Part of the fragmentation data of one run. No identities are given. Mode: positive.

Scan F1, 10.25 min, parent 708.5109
383.1446 4
423.3603 6
439.2035 26
440.2064 6
495.2660 100
496.2679 29
497.2743 9
551.3275 99
552.3307 37
553.3363 8
607.3903 71
608.3919 34
609.3944 6
663.4524 38
664.4554 15

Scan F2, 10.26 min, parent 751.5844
151.0755 5
152.1049 6
153.0932 5
161.1304 6
189.1642 6
257.1523 4
259.1680 69
260.1713 24
261.1828 100
262.1832 17
279.1873 6
307.1842 5
397.3515 5
407.3699 6
412.3670 7
513.3923 13
607.3979 9
685.4333 12
688.2925 4
748.5527 5
749.5901 6
751.5801 34

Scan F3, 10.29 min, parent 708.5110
439.2029 19
440.2075 5
495.2656 100
496.2692 31
497.2718 5
551.3279 96
552.3315 34
553.3337 6
607.3902 68
608.3945 27
609.3978 6
663.4525 37
664.4557 15
665.4572 4

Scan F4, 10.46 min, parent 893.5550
539.2420 100
540.2473 40
541.2446 7
551.2298 6
552.2382 4
583.2274 3
610.2501 3
611.2454 8
612.2554 5
615.2576 33
616.2604 8
617.2656 3
890.5496 3
893.5532 21

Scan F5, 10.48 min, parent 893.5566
539.2409 100
540.2460 39
541.2532 8
583.2335 8
611.2463 3
614.2532 5
615.2575 30
616.2628 19
893.5543 30

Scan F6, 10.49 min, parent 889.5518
533.2613 4
538.2358 3
539.2429 100
540.2451 21
551.2316 12
583.2185 3
592.2672 4
593.2772 22
594.2719 6
595.2840 4
610.2477 3
611.2486 25
612.2603 4
614.2489 6
615.2593 34
871.5476 3
887.5723 7
889.5577 11

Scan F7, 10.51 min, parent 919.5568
477.2688 19
491.2426 20
492.2391 15
503.2327 16
506.2671 28
535.2327 18
536.2353 19
563.2584 25
578.2891 66
579.2781 20
591.2558 21
604.2645 17
622.2729 40
623.2866 15
639.2772 30
640.2844 14
651.2897 16
901.5472 40
902.5647 25
903.5499 15
917.5637 19
919.5618 100

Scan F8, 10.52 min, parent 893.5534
539.2404 100
540.2427 33
541.2453 7
583.2269 4
615.2571 27
616.2636 11
893.5517 24

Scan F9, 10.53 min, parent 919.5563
477.2664 21
478.2735 13
491.2395 15
506.2644 31
534.2586 17
549.2516 20
563.2632 38
564.2645 13
578.2830 48
579.2845 19
591.2529 30
604.2678 17
609.2643 18
622.2853 40
623.2820 14
639.2802 12
651.2784 19
901.5515 29
902.5445 15
903.5454 13
917.5682 13
919.5574 100

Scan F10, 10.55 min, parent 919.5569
477.2634 27
491.2436 29
503.2479 25
507.2698 19
535.2707 24
536.2372 22
563.2612 40
578.2863 61
579.2569 28
579.2944 26
591.2709 21
604.2702 29
607.2553 27
609.2678 22
622.2795 66
623.2776 23
639.2880 26
651.2805 18
901.5460 52
902.5448 41
917.5845 24
919.5582 100

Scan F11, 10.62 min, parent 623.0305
188.0078 10
191.9594 9
204.9729 15
245.9336 9
269.9363 12
289.9472 12
311.0001 12
331.9539 17
374.9539 9
393.9689 31
411.9831 9
413.9750 29
415.9797 22
455.9849 23
475.9979 25
477.9878 26
540.0061 90
541.0159 16
558.0154 40
620.3885 10
621.4240 10
623.0328 100

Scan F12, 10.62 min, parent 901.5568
316.2184 7
474.2357 7
513.2285 8
516.2606 8
548.2399 8
559.2348 12
563.2604 10
591.2622 29
592.2932 12
607.2209 10
609.2734 21
623.2841 22
625.2648 13
661.3198 9
824.5184 8
853.5091 7
883.5398 34
884.5266 27
885.5189 11
885.5505 11
899.5294 8
901.5482 100

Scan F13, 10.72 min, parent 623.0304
175.1076 8
175.1431 10
267.9413 15
269.9377 11
289.9396 10
310.3049 9
312.9335 9
351.9675 8
393.9745 19
413.9771 16
415.9810 17
455.9810 11
457.9776 11
476.0050 11
477.9831 44
494.0065 12
540.0070 84
541.0032 11
558.0090 30
621.3716 8
621.4279 12
623.0302 100

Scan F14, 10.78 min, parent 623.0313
222.1202 10
248.9790 11
274.9357 16
287.9511 10
291.9453 15
311.9939 10
334.9469 13
349.9730 11
351.9669 22
353.9594 12
393.9700 34
395.9638 10
415.9692 16
455.9915 32
475.9857 10
477.9915 69
496.0195 15
540.0056 100
558.0112 31
559.0188 10
579.3781 11
623.0289 99

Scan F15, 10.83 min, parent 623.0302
203.9627 8
246.9255 10
271.9348 9
311.9492 9
316.9444 8
331.9503 14
336.9472 9
351.9522 16
353.9506 10
391.9626 10
393.9758 20
413.9711 16
416.9722 13
455.9955 13
457.9829 27
475.9949 32
477.9915 47
540.0071 100
541.0188 23
558.0060 25
620.4249 10
623.0305 95

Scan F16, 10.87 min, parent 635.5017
97.1027 7
189.0930 5
221.0535 6
277.2607 7
291.2301 5
310.3105 5
393.2255 6
421.3550 6
559.5309 6
617.4900 100
618.5032 18
619.4979 12
632.4687 7
633.3206 6
635.4969 21

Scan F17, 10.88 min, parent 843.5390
147.1187 4
422.3537 3
457.9296 4
492.2219 4
503.2422 51
504.2434 24
505.2236 4
521.2509 6
522.2584 4
523.2339 3
547.2294 6
565.2404 100
566.2462 45
567.2469 8
715.5798 4
843.5353 5

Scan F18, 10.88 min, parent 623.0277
103.0031 10
133.0868 10
153.0863 8
191.1821 7
201.1646 7
267.9538 8
289.9453 9
291.9499 7
295.1807 7
345.9698 7
374.1986 8
393.9688 10
477.0076 8
477.9772 10
540.0083 35
541.0166 9
558.0162 25
560.6213 9
619.4094 8
619.5653 8
621.4197 8
623.0332 100

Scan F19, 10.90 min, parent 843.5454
145.0878 6
191.1766 6
270.1874 5
395.2333 6
475.2553 5
477.2769 5
478.2597 5
503.2422 69
504.2433 15
505.2378 11
521.2538 22
522.2579 9
523.2673 5
564.2466 13
565.2436 100
566.2457 35
567.2544 9
841.4265 5
841.6201 6
843.5407 12

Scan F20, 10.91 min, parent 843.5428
151.1476 6
161.1363 7
351.3362 7
491.2104 6
493.3289 6
503.2444 71
504.2512 26
504.3119 5
505.2467 6
521.2426 8
522.2584 6
529.2192 5
565.2440 100
566.1085 7
566.2489 45
567.2543 8
841.6349 5
843.5475 8

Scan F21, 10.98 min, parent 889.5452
533.2220 16
534.2200 7
551.2220 7
553.2487 3
561.2147 6
593.2400 100
594.2394 32
595.2453 12
610.2444 5
611.2468 53
612.2564 16
887.5557 6
889.5446 10

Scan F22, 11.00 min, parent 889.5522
517.2320 4
533.2181 24
534.2122 6
534.2485 4
550.2165 4
551.2247 10
552.2524 4
561.2158 5
562.2065 4
592.2702 4
593.2394 100
594.2400 34
595.2452 9
595.2858 7
610.2244 6
611.2496 59
612.2534 23
869.5487 4
886.5638 6
887.5681 5
887.6143 4
889.5456 6

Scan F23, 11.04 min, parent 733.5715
109.1010 3
123.1184 3
135.0714 4
150.1033 4
152.1007 3
184.0736 3
219.1689 4
293.2086 100
294.2127 14
295.2192 3
337.2333 4
483.3659 4
581.2595 4
715.5688 42
716.5616 11
717.5733 4
730.6647 4
731.5615 6
733.5698 9

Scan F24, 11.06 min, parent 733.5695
137.1336 7
141.0542 4
205.1213 7
251.1980 4
269.2121 4
279.2011 4
285.2503 4
288.0924 5
293.2083 100
294.2126 22
319.2379 5
385.2823 4
447.3568 4
479.3179 4
483.3843 4
689.5546 6
701.5424 7
715.5640 25
716.5661 17
717.5593 6
718.5573 5
731.5656 6

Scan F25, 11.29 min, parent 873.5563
503.2471 6
505.2577 4
535.2335 51
536.2364 22
537.2339 5
593.2788 6
594.2487 19
595.2570 100
596.2548 28
597.2645 5
717.5775 5
871.5717 4
873.5490 52

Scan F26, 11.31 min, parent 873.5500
535.2340 59
536.2345 19
537.2394 6
593.2695 4
594.2464 34
595.2517 100
596.2606 41
597.2526 7
871.5667 4
873.5519 43

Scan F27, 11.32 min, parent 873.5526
535.2347 64
536.2350 19
537.2435 3
593.2792 4
594.2438 20
595.2539 100
596.2582 32
597.2573 8
873.5514 48

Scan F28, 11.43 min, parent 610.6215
119.9598 7
251.0903 4
281.2953 22
282.2786 100
283.2835 15
299.3080 34
300.3095 10
301.3200 5
303.0614 5
309.3276 25
310.3127 84
311.3129 17
327.3366 45
333.3286 6
565.5630 12

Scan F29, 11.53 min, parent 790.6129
120.9847 6
198.9685 7
323.2044 5
420.2615 7
421.2856 5
573.4816 5
722.6251 100
723.6342 53
724.6401 14
725.6357 6
746.4358 5
787.6518 7

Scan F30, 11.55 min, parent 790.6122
120.9877 8
147.1187 4
191.1423 5
198.9781 5
214.1718 4
293.1971 5
363.1458 4
393.3474 5
420.2661 46
421.2748 9
587.3522 5
607.2540 5
722.6230 100
723.6235 37
724.6413 14

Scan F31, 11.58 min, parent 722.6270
147.1171 6
210.1460 6
282.2835 6
294.1992 5
295.2235 14
296.1782 6
324.2456 6
413.3703 6
445.3079 6
564.3715 7
722.6208 100

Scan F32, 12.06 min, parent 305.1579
106.0882 5
135.1235 7
149.1050 5
212.2380 11
305.1570 100

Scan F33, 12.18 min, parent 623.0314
125.9926 6
287.9457 7
289.9485 8
331.9529 12
333.9552 6
349.9615 7
351.9588 14
353.9578 10
354.9449 6
371.9756 6
393.9742 19
413.9759 11
415.9716 13
455.9873 16
457.9865 6
475.9935 29
477.9887 34
478.9943 8
540.0052 100
541.0062 16
558.0162 50
623.0314 96

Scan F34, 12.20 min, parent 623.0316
125.9922 5
248.9797 5
269.9377 7
287.9515 7
331.9531 17
351.9620 9
353.9525 6
371.9683 5
373.9643 7
391.9769 10
393.9709 38
413.9805 20
415.9735 14
455.9868 29
457.9849 7
475.9926 29
477.9894 45
540.0033 89
541.0099 18
558.0183 32
559.0321 6
623.0331 100

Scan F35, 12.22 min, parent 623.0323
206.9683 5
287.9474 5
289.9413 12
290.9273 8
311.9501 7
329.9599 7
331.9549 14
351.9617 15
352.9435 6
353.9577 7
393.9736 39
413.9793 13
415.9679 18
455.9840 25
457.9769 10
475.9932 26
477.9929 39
478.9940 7
540.0087 99
541.0138 17
558.0174 31
623.0317 100

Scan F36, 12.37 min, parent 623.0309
125.9937 5
289.9417 7
291.9392 5
311.9456 5
331.9545 15
351.9619 11
353.9565 7
373.9669 5
391.9787 6
393.9693 24
413.9759 19
415.9726 15
455.9893 19
456.9890 5
457.9823 7
475.9946 23
477.9884 44
478.9820 5
540.0045 100
541.0085 11
558.0175 37
623.0320 93

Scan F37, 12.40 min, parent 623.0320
269.9377 4
287.9495 4
289.9453 7
291.9405 6
309.9521 4
311.9498 4
331.9553 9
351.9594 9
353.9564 6
393.9707 19
413.9797 12
415.9711 11
455.9881 19
457.9777 6
475.9908 21
477.9902 37
478.9931 4
540.0063 100
541.0082 13
558.0164 33
559.0172 5
623.0316 97

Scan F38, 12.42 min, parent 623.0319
125.9912 5
269.9352 5
287.9469 6
289.9424 7
291.9393 5
331.9550 14
351.9599 8
353.9535 7
373.9650 5
393.9706 26
395.9679 5
413.9781 17
415.9724 17
455.9883 20
457.9842 9
475.9930 25
477.9894 45
478.9866 6
540.0062 100
541.0090 13
558.0184 36
623.0321 99

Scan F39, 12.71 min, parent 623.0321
269.9366 5
289.9452 7
291.9398 5
329.9597 5
331.9537 11
351.9601 8
353.9579 5
373.9642 5
393.9708 21
395.9664 4
413.9773 14
415.9727 14
455.9879 20
457.9828 7
475.9928 24
477.9891 40
478.9875 5
540.0057 100
541.0078 10
558.0172 32
559.0173 4
623.0319 91

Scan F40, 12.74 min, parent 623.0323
269.9371 4
287.9478 4
289.9436 8
291.9387 4
331.9544 12
333.9501 4
351.9595 9
353.9570 4
373.9653 5
393.9704 23
413.9778 12
415.9741 14
455.9891 19
457.9834 5
475.9940 23
477.9909 40
478.9883 4
540.0068 100
541.0089 11
558.0174 34
559.0198 4
623.0325 89

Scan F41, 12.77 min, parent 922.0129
250.9419 5
280.8817 4
296.9102 5
299.1684 6
301.1064 5
302.1394 6
385.8539 5
454.7965 5
525.9561 4
555.8973 5
557.8708 5
620.1694 5
620.6729 5
622.0273 29
623.0234 5
629.8931 4
705.6673 5
705.9793 4
808.7419 4
922.0158 100

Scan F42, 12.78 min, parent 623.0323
287.9483 4
289.9438 6
290.9292 4
311.9462 4
331.9534 11
351.9602 8
353.9559 4
373.9631 4
393.9706 25
395.9671 4
413.9770 13
415.9720 13
455.9862 19
457.9828 6
475.9925 25
477.9897 39
478.9885 5
540.0060 100
541.0096 11
558.0168 32
559.0201 4
623.0317 94

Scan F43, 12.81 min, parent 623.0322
287.9477 5
289.9426 8
290.9283 4
329.9596 5
331.9548 11
333.9488 4
351.9603 9
353.9560 5
373.9661 4
393.9710 23
395.9653 4
413.9773 16
415.9723 14
455.9876 21
457.9829 6
475.9936 24
477.9894 42
478.9902 5
540.0056 100
541.0081 12
558.0157 33
623.0313 91

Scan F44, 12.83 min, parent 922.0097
150.9346 6
172.8593 7
178.9769 10
261.0602 7
296.0627 6
301.1548 12
319.0737 7
386.7953 5
494.4311 5
509.5029 7
540.0078 5
602.0336 9
621.9720 8
622.0326 28
644.0068 5
705.3866 7
706.9715 8
727.7216 6
737.1698 8
761.2555 5
774.0166 5
922.0023 100

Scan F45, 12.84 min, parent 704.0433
135.1113 5
135.9685 6
167.0542 7
250.9495 7
355.0592 5
364.9700 5
382.9940 5
432.8022 6
442.7923 5
477.9984 6
506.7843 5
517.4067 6
546.6895 6
602.0367 8
603.0278 8
622.0252 16
644.0114 100
645.0018 13
657.9923 7
660.9389 5
667.0134 6
685.9752 9

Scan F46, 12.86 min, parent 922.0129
132.9667 7
178.9741 7
226.8963 5
302.0856 6
315.9444 6
462.4321 6
544.6125 5
555.0759 5
562.4208 6
573.1702 5
622.0341 20
671.6656 9
713.9183 5
729.9364 5
731.9398 5
739.9516 7
785.1619 6
819.5144 6
828.1761 6
849.3282 7
901.6920 7
922.0122 100

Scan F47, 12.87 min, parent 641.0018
135.0775 14
215.0574 13
226.8879 13
298.8585 14
414.8400 21
451.9825 14
476.4302 15
498.8314 14
511.8744 13
575.3264 14
602.0246 100
622.0172 33
623.0163 13

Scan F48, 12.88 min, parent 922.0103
176.9836 6
207.2110 6
230.9249 5
331.9537 5
341.9349 5
442.9828 5
559.8606 7
577.9548 5
622.0278 19
651.9984 6
686.9838 6
704.9918 5
749.3647 6
779.3927 7
787.9743 5
790.0168 7
804.4141 6
866.1941 6
922.0144 100

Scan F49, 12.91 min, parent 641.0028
123.1234 24
158.9748 16
223.0949 14
453.7679 16
479.8268 17
490.2823 15
492.1418 16
533.8442 20
582.2602 18
602.0231 100
622.0355 31
623.0576 32

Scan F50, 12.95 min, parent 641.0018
233.0657 18
246.9092 17
254.8802 16
400.8853 17
408.9321 21
434.9678 22
435.8977 18
474.2221 16
509.2338 16
534.8694 18
562.0048 18
602.0260 100
603.0371 31
609.8139 20
622.0381 22
641.0048 24

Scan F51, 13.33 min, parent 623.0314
287.9472 5
289.9422 7
290.9292 4
309.9529 4
331.9539 12
333.9483 5
351.9590 10
353.9557 4
393.9706 27
395.9654 5
413.9767 16
415.9727 15
455.9886 20
457.9811 6
475.9937 24
477.9896 46
478.9866 5
540.0060 100
541.0085 17
558.0167 37
559.0174 5
623.0330 97

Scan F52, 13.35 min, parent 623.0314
269.9376 5
289.9458 7
290.9279 6
311.9474 4
331.9535 14
351.9612 9
353.9556 4
373.9623 5
393.9705 24
395.9691 5
413.9772 16
415.9738 14
455.9886 20
457.9838 7
475.9936 22
477.9888 37
478.9831 5
540.0069 100
541.0083 11
558.0166 35
559.0188 4
623.0319 84

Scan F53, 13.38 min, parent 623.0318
287.9485 5
289.9437 7
290.9297 4
291.9383 4
311.9494 5
331.9552 11
333.9512 5
351.9602 11
353.9561 5
393.9705 23
413.9773 16
415.9737 15
455.9880 21
457.9833 8
475.9948 23
477.9897 39
478.9870 5
540.0070 100
541.0092 12
558.0169 35
559.0192 5
623.0325 90

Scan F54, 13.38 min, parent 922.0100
106.0310 5
316.9089 4
316.9841 5
415.0427 5
440.9895 4
582.1057 5
622.0298 6
623.0256 4
632.0771 6
644.0036 8
674.8880 4
678.9911 5
691.9680 5
903.9091 5
922.0103 100

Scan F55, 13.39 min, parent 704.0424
354.0647 5
602.0268 13
622.0477 7
644.0085 100
645.0006 12

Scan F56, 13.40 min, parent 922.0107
171.0084 5
201.0578 5
209.1138 6
223.1266 5
243.0629 5
258.0024 6
278.1077 5
297.1898 7
319.0971 7
557.8196 5
622.0314 10
623.0321 6
644.0124 5
713.9453 5
725.8313 6
745.4647 6
798.7360 5
922.0123 100

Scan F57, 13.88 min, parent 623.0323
269.9385 5
287.9487 5
289.9438 9
290.9259 4
329.9599 4
331.9539 12
333.9492 4
351.9601 10
353.9588 4
373.9630 4
393.9696 26
395.9661 5
413.9783 14
415.9739 13
455.9864 19
457.9835 7
475.9950 21
477.9897 39
540.0063 100
541.0084 12
558.0167 35
623.0325 94

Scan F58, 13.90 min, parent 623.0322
125.9913 4
269.9370 5
287.9484 4
289.9423 7
309.9524 4
331.9539 11
333.9497 4
351.9593 9
353.9568 5
373.9627 4
393.9702 23
395.9659 5
413.9756 14
415.9724 15
455.9872 19
457.9845 8
475.9940 21
477.9893 41
540.0058 100
541.0079 10
558.0164 32
623.0328 94

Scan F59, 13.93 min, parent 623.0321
269.9381 4
289.9439 8
290.9282 6
291.9396 5
331.9542 10
333.9497 4
351.9597 11
353.9557 5
371.9681 4
393.9711 23
395.9684 4
413.9772 15
415.9725 16
455.9873 23
457.9836 7
475.9946 24
477.9890 38
478.9878 5
540.0067 100
541.0099 11
558.0179 35
623.0310 100

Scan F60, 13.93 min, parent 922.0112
256.0738 8
269.9266 5
288.1212 5
622.0197 14
638.7349 5
644.0162 7
667.1492 6
761.3138 6
789.9833 6
922.0140 100

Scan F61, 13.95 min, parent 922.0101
210.0471 4
233.1061 5
322.0885 5
383.2553 5
434.7890 4
454.8796 5
519.0106 4
622.0328 16
624.8388 4
715.2953 5
753.0235 4
922.0057 100

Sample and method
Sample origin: Atta texana
Mass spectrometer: maXis
Study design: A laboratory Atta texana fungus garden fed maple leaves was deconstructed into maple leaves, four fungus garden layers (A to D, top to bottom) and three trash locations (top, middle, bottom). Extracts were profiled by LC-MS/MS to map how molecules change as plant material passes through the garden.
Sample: method: C18 reversed phase LC, maXis Q-TOF, ESI positive; extract: dichloromethane-methanol (2:1); setting: fungus garden layer D; material: fungus garden
Project: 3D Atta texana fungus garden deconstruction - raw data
